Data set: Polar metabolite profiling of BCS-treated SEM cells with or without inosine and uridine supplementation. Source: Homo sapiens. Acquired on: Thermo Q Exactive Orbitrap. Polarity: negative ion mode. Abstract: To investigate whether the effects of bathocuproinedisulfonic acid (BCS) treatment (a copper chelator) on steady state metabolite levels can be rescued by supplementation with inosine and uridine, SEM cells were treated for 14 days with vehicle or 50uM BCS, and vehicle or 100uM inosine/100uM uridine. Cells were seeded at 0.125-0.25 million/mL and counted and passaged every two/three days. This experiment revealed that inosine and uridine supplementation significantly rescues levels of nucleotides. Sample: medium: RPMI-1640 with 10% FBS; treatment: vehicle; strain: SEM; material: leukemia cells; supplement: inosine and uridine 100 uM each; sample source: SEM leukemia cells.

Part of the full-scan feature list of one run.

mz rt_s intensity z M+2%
102.020 342 2.5e6 - -
99.009 343 7.7e6 - -
112.989 343 7.6e6 - -
143.000 344 1.0e7 - -
362.993 344 2.5e6 1 -
233.031 346 7.8e6 1 -
390.037 346 2.5e6 - -
391.033 347 1.2e7 1 3
409.043 347 7.2e6 1 -
122.992 347 5.1e6 - -
87.885 347 4.4e6 - -
289.037 347 3.7e6 - -
275.013 347 2.5e6 1 -
416.947 347 1.7e6 - -
129.021 351 1.6e7 - -
99.009 353 5.0e6 - -
395.172 353 1.8e6 - -
114.057 359 3.2e6 1 -
138.987 366 1.0e7 - -
129.021 366 9.1e6 - -
363.037 367 2.4e6 1 46
173.010 368 1.3e7 - -
128.037 368 7.1e6 - -
364.991 368 6.5e6 1 10
75.009 368 4.9e6 - -
275.041 368 4.5e6 1 -
275.021 368 2.9e6 1 -
586.992 371 4.7e6 - -
99.009 376 3.1e6 - -
303.036 376 2.3e6 - -
105.020 377 1.6e7 - -
390.036 377 5.4e6 - -
461.074 377 3.9e6 1 5
423.058 377 1.9e6 1 9
391.033 379 2.1e7 1 4
111.010 379 2.9e6 - -
259.046 379 2.0e6 - -
191.021 380 4.7e7 1 1
383.047 380 1.2e7 1 4
305.032 380 8.2e6 1 3
85.029 380 2.4e6 1 -
190.095 380 2.2e6 - -
261.061 381 4.0e7 1 2
129.021 381 2.9e7 1 1
105.020 381 1.6e7 1 1
171.031 381 8.1e6 1 -
304.036 381 2.1e6 - -
219.032 382 2.7e6 - -
130.016 382 2.5e6 1 -
135.031 382 2.3e6 - -
180.068 382 1.9e6 1 -
105.020 383 1.5e7 1 1
206.031 383 5.6e6 - -
406.043 384 3.8e6 1 -
323.062 387 4.8e6 1 3
87.009 393 1.8e6 - -
790.941 395 1.1e7 1 23
138.987 395 9.7e6 - -
275.979 395 1.8e6 - -
257.981 399 1.0e8 1 13
395.968 399 6.2e7 - -
306.985 399 4.8e7 1 8
153.998 399 2.5e7 1 -
138.987 399 1.3e7 1 4
790.941 399 1.3e7 1 23
229.987 399 8.0e6 1 12
130.016 399 5.9e6 1 -
409.043 399 5.1e6 1 -
397.963 399 5.0e6 - -
426.937 399 4.5e6 1 8
625.951 399 3.4e6 1 -
245.971 399 3.0e6 - -
394.938 399 2.6e6 - -
276.987 399 2.6e6 - -
394.944 399 2.5e6 - -
260.993 399 2.5e6 - -
273.976 399 2.3e6 - -
277.943 399 2.3e6 - -
408.059 399 2.1e6 - -
275.979 399 2.1e6 - -
303.974 399 2.0e6 - -
427.054 399 1.7e6 - -
99.009 401 1.8e6 - -
195.052 408 9.0e6 1 -
367.069 408 4.0e6 - -
339.074 408 3.6e6 1 -
245.043 410 4.8e6 1 -
308.066 412 1.8e6 - -
103.004 413 4.7e7 - -
165.041 413 2.3e7 1 2
136.035 413 7.5e6 1 -
309.063 413 6.8e6 1 -
336.061 413 1.9e6 - -
279.053 415 5.8e7 1 2
278.056 415 1.4e7 - -
337.058 415 8.1e6 1 2
320.998 415 3.1e6 - -
355.052 415 2.6e6 1 -
307.048 417 9.0e7 1 3
306.051 417 2.2e7 - -
263.058 417 1.9e6 1 -
163.026 418 2.2e8 1 1
135.031 418 2.2e8 1 1
335.043 418 1.6e8 1 2
103.004 418 6.0e7 1 1
334.046 418 4.0e7 - -
327.057 418 5.5e6 1 3
341.018 418 3.1e6 1 -
75.009 418 2.4e6 - -
313.023 418 2.2e6 - -
291.053 418 2.0e6 - -
369.013 418 2.0e6 1 -
173.010 419 1.1e7 1 -
87.009 422 1.8e6 - -
174.042 427 3.7e6 - -
190.037 428 8.4e6 1 -
129.021 430 8.3e6 - -
115.005 430 1.9e6 - -
87.009 431 2.2e6 - -
365.993 433 7.4e6 1 4
129.021 434 8.8e6 - -
309.046 434 6.5e6 1 -
353.053 434 2.0e6 - -
94.981 437 3.1e6 - -
144.008 437 2.5e6 - -
87.009 438 3.5e6 - -
351.038 439 2.4e6 - -
317.032 441 1.9e6 - -
115.005 442 8.7e6 - -
87.009 442 4.5e6 - -
96.970 442 1.8e6 - -
362.041 444 1.9e6 - -
257.981 445 1.8e7 1 12
363.038 445 7.7e6 1 3
138.987 445 2.7e6 - -
381.048 445 2.4e6 1 -
99.009 449 2.6e6 - -
345.027 449 1.8e6 - -
115.005 452 1.5e7 - -
129.021 452 1.2e7 - -
291.036 452 1.1e7 1 2
242.080 452 2.3e6 - -
71.014 453 3.0e6 - -
99.009 454 3.4e6 - -
292.072 456 2.4e6 1 -
145.015 457 6.0e8 1 1
115.005 457 2.2e7 1 1
87.009 457 8.1e6 1 -
337.041 457 3.9e6 1 -
231.051 457 2.9e6 1 -
319.048 457 2.0e6 - -
129.021 458 2.0e7 - -
180.992 458 6.1e6 - -
195.052 458 4.4e6 1 -
214.997 458 3.4e6 - -
323.062 458 3.2e6 1 -
182.989 458 2.2e6 1 -
383.047 458 1.7e6 1 -
143.000 460 9.1e6 1 6
96.970 460 4.7e6 - -
311.062 460 3.6e6 1 -
71.014 460 3.0e6 - -
226.013 460 1.8e6 - -
165.041 461 1.1e8 1 1
226.997 461 3.0e7 1 32
147.031 461 7.6e6 - -
309.063 461 5.9e6 - -
99.009 461 5.4e6 1 -
208.986 461 5.0e6 - -
161.010 461 2.9e6 - -
145.011 461 2.9e6 - -
336.062 461 2.2e6 - -
337.058 462 7.8e6 1 -
338.078 462 3.7e6 - -
339.074 463 1.3e7 1 16
365.053 463 8.0e6 1 -
331.072 463 3.5e6 - -
349.058 464 4.1e6 - -
175.035 464 1.9e6 - -
98.967 465 2.0e6 - -
364.057 465 1.9e6 - -
335.043 468 1.8e7 1 -
257.981 468 5.3e6 1 21
334.046 468 4.9e6 - -
99.009 468 3.0e6 - -
197.809 468 2.5e6 - -
265.056 470 3.0e6 1 -
96.970 471 3.6e6 - -
168.014 471 2.2e6 - -
339.057 473 3.2e6 1 -
145.063 473 3.1e6 - -
435.078 478 2.6e6 - -
169.015 478 2.4e6 - -
145.063 479 1.2e7 1 -
124.009 479 4.3e6 - -
347.043 479 3.5e6 - -
393.048 480 3.2e6 1 -
375.037 482 1.4e7 1 4
245.030 482 4.8e6 1 -
249.025 483 3.1e6 1 -
